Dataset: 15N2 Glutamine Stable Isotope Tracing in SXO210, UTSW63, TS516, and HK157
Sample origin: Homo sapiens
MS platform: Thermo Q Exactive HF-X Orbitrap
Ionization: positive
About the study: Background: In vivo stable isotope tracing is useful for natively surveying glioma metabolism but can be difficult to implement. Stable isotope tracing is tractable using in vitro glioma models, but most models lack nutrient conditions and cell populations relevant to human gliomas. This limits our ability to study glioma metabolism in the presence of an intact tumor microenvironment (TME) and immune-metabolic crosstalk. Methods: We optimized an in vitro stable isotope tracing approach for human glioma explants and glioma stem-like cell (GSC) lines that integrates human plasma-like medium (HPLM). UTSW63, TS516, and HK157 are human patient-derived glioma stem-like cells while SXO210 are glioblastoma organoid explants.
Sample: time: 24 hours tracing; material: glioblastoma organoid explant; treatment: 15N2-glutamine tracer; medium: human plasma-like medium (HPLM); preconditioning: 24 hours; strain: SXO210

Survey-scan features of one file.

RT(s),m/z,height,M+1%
229,194.138,1.0e5,-
229,97.065,7.2e4,-
229,410.346,6.7e4,-
229,200.968,6.7e4,-
229,101.107,5.6e4,-
230,94.929,3.5e5,-
230,227.059,3.3e5,-
230,838.557,3.0e5,60
230,160.901,2.5e5,-
230,172.152,2.2e5,-
230,227.631,1.8e5,-
230,340.745,1.6e5,-
230,229.141,1.4e5,-
230,119.085,1.2e5,-
230,394.351,1.2e5,-
230,115.086,1.1e5,-
230,198.185,1.1e5,-
230,158.117,7.8e4,-
230,117.102,7.8e4,-
230,87.091,7.3e4,-
230,233.113,5.5e4,-
230,318.190,5.3e4,-
231,235.622,3.8e5,-
231,242.283,3.3e5,-
231,225.258,2.5e5,-
231,161.128,2.2e5,-
231,82.052,1.5e5,-
231,228.268,1.5e5,-
231,104.992,1.1e5,-
231,131.081,1.1e5,-
231,272.149,9.9e4,-
231,182.190,9.9e4,-
231,288.179,9.6e4,-
231,328.320,9.5e4,-
231,235.080,9.3e4,-
231,214.983,8.5e4,-
231,188.091,7.7e4,-
231,441.330,5.6e4,-
232,362.252,1.8e5,-
232,178.986,8.5e4,-
